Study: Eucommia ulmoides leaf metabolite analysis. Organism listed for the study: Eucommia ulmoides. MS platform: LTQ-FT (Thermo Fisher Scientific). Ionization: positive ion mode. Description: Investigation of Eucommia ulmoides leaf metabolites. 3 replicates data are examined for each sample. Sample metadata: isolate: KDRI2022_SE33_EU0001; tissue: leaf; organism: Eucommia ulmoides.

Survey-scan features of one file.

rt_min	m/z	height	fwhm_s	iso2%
29.95	540.612	1.3e4	11	-
29.98	597.146	6.3e4	11	-
29.98	619.128	3.0e4	9	-
30.01	486.291	7.5e4	11	-
30.01	491.247	7.2e4	11	-
30.01	827.336	1.7e4	9	-
30.01	469.250	1.6e4	11	-
30.04	567.099	7.7e4	13	-
30.04	438.133	3.0e4	5	-
30.04	589.080	2.1e4	15	-
30.10	599.174	7.4e4	11	-
30.13	961.333	2.7e4	13	-
30.13	759.288	2.1e4	16	-
30.13	522.273	1.7e4	11	-
30.13	600.192	1.6e4	9	-
30.13	522.284	1.5e4	13	-
30.13	1317.310	1.4e4	17	-
30.13	311.995	1.4e4	21	-
30.16	956.378	4.5e4	14	-
30.16	497.200	3.7e4	9	-
30.16	475.218	2.2e4	12	-
30.16	647.195	1.4e4	13	-
30.19	492.244	5.0e4	12	-
30.25	341.563	2.7e4	13	-
30.25	633.131	2.4e4	13	-
30.25	345.570	2.2e4	10	-
30.28	305.573	3.8e4	8	-
30.28	523.275	1.9e4	14	-
30.30	829.352	7.9e4	9	-
30.30	1243.299	6.8e4	8	23
30.30	305.581	6.6e4	6	-
30.30	1221.316	6.5e4	8	-
30.30	1315.283	6.0e4	9	-
30.30	1293.301	5.7e4	8	24
30.30	551.104	5.7e4	9	-
30.30	705.230	5.1e4	23	-
30.30	309.998	4.8e4	45	-
30.30	341.565	4.5e4	6	-
30.30	666.127	3.8e4	9	-
30.30	306.082	3.8e4	10	-
30.30	705.095	3.3e4	13	-
30.30	705.116	3.2e4	11	-
30.30	341.573	3.2e4	13	-
30.30	306.076	2.9e4	8	-
30.30	465.103	2.7e4	6	-
30.30	341.570	2.1e4	9	-
30.30	1365.286	2.0e4	10	-
30.30	316.571	1.7e4	8	-
30.30	341.577	1.5e4	10	-
30.30	316.564	1.5e4	13	-
30.30	311.995	1.5e4	11	-
30.33	851.224	6.1e4	10	-
30.33	630.135	5.9e4	10	-
30.33	380.032	5.1e4	17	-
30.33	633.116	5.1e4	13	-
30.33	304.133	4.7e4	11	-
30.33	305.574	4.4e4	8	-
30.33	303.050	3.3e4	10	-
30.33	377.042	3.2e4	48	-
30.33	611.184	3.0e4	10	26
30.33	345.571	2.7e4	10	-
30.33	381.564	2.7e4	11	-
30.33	611.117	2.1e4	8	-
30.33	305.570	2.0e4	8	-
30.33	829.335	1.8e4	9	-
30.33	786.205	1.6e4	15	-
30.33	846.219	1.6e4	10	-
30.33	683.092	1.6e4	10	-
30.33	829.306	1.6e4	11	-
30.33	304.127	1.4e4	10	-
30.35	571.145	6.1e4	10	-
30.35	305.582	5.7e4	8	-
30.35	829.241	3.9e4	10	-
30.35	305.585	2.2e4	10	-
30.35	1379.374	1.5e4	10	-
30.38	786.247	6.8e4	14	-
30.38	791.202	4.5e4	14	-
30.38	769.180	2.0e4	14	-
30.38	406.243	1.5e4	7	-
30.41	769.205	2.1e4	14	-
30.41	395.191	1.6e4	11	-
30.41	791.160	1.5e4	14	-
30.41	791.188	1.4e4	9	-
30.44	411.199	3.6e4	11	-
30.44	412.218	1.7e4	7	-
30.48	406.244	2.9e4	7	-
30.48	417.173	2.2e4	9	-
30.48	524.288	1.8e4	11	-
30.48	389.217	1.5e4	13	-
30.48	507.263	1.4e4	13	-
30.50	503.249	1.6e4	5	-
30.53	1141.363	2.6e4	8	-
30.53	1029.246	2.6e4	21	-
30.53	311.995	1.6e4	13	-
30.57	503.182	6.9e4	12	-
30.57	308.001	6.6e4	50	-
30.57	395.191	4.6e4	19	-
30.57	811.420	3.5e4	37	-
30.57	729.277	3.3e4	15	-
30.57	931.322	3.1e4	15	-
30.57	494.260	2.8e4	21	-
30.57	829.307	2.4e4	9	-
30.57	829.335	2.3e4	12	-
30.57	810.373	2.2e4	233	-
30.57	702.262	2.1e4	12	-
30.57	707.217	1.8e4	14	-
30.57	611.287	1.4e4	36	-
30.60	926.367	2.9e4	17	-
30.60	271.188	2.8e4	27	-
30.60	503.174	2.6e4	11	-
30.60	627.244	2.4e4	12	-
30.60	991.344	2.3e4	15	-
30.60	667.224	1.5e4	12	-
30.60	543.164	1.4e4	12	-
30.60	307.994	1.3e4	81	-
30.60	474.146	1.3e4	15	-
30.63	579.150	8.0e4	15	-
30.63	986.388	4.1e4	12	-
30.63	309.999	2.9e4	11	-
30.63	417.173	2.3e4	13	-
30.63	412.218	2.1e4	15	-
30.67	829.224	3.5e4	14	-
30.67	846.251	3.1e4	14	-
30.67	829.196	2.6e4	14	14
30.67	571.145	2.1e4	14	-
30.67	409.147	2.1e4	12	-
30.67	454.610	1.9e4	11	-
30.67	387.165	1.9e4	12	-
30.67	851.174	1.7e4	12	-
30.67	851.205	1.7e4	17	-
30.67	404.192	1.4e4	16	-
30.71	697.162	6.1e4	14	-
30.71	811.231	5.4e4	14	-
30.71	649.177	2.6e4	12	-
30.71	846.220	2.5e4	14	-
30.75	545.182	6.9e4	12	-
30.75	1350.431	2.8e4	14	-
30.75	694.693	2.4e4	9	-
30.79	503.249	5.0e4	12	-
30.79	321.602	4.1e4	18	-
30.79	378.025	3.6e4	207	-
30.79	499.215	3.2e4	24	-
30.79	379.039	3.1e4	31	-
30.79	786.247	2.8e4	16	-
30.79	1127.348	2.3e4	11	-
30.79	525.231	2.1e4	9	-
30.79	1071.013	1.8e4	14	-
30.79	236.184	1.6e4	63	-
30.79	791.202	1.6e4	16	-
30.83	544.159	7.8e4	20	-
30.83	492.244	6.2e4	11	-
30.83	544.172	5.7e4	15	-
30.83	607.167	4.2e4	13	-
30.83	342.134	3.8e4	15	-
30.83	497.200	3.6e4	11	-
30.83	811.342	3.4e4	11	-
30.83	544.189	3.0e4	29	-
30.83	1018.392	2.7e4	11	-
30.83	541.151	2.5e4	18	-
30.83	606.150	2.2e4	20	-
30.83	996.409	2.1e4	9	-
30.83	475.218	2.0e4	11	-
30.83	457.207	1.9e4	9	-
30.83	311.995	1.8e4	11	-
30.83	415.150	1.7e4	30	-
30.83	540.302	1.6e4	9	-
30.83	1060.455	1.6e4	11	-
30.83	664.682	1.3e4	15	-
30.86	1290.411	6.4e4	13	30
30.86	261.091	4.4e4	13	-
30.86	261.092	4.2e4	18	-
30.86	801.724	2.7e4	13	-
30.86	539.204	2.0e4	15	-
30.86	545.258	1.7e4	9	-
30.86	1062.838	1.6e4	11	-
30.86	532.683	1.5e4	11	-
30.86	1118.725	1.4e4	52	-
30.90	1062.365	7.5e4	13	-
30.90	1065.295	7.0e4	15	-
30.90	1065.343	6.8e4	15	-
30.90	261.102	6.6e4	13	-
30.90	521.675	6.5e4	13	-
30.90	380.032	6.1e4	38	-
30.90	1060.340	4.0e4	13	-
30.90	1060.389	3.7e4	11	-
30.90	1130.474	3.6e4	18	-
30.90	1303.984	3.3e4	9	-
30.90	521.704	3.0e4	13	-
30.90	521.662	2.9e4	9	-
30.90	360.135	2.8e4	15	-
30.90	360.141	2.7e4	20	-
30.90	1304.486	2.6e4	9	-
30.90	1315.474	2.5e4	11	-
30.90	1312.498	2.3e4	11	-
30.90	347.787	2.1e4	11	-
30.90	347.804	2.1e4	11	-
30.90	1054.379	1.7e4	11	-
30.90	1062.790	1.6e4	9	-
30.90	532.666	1.4e4	15	-
30.90	272.090	1.4e4	18	-
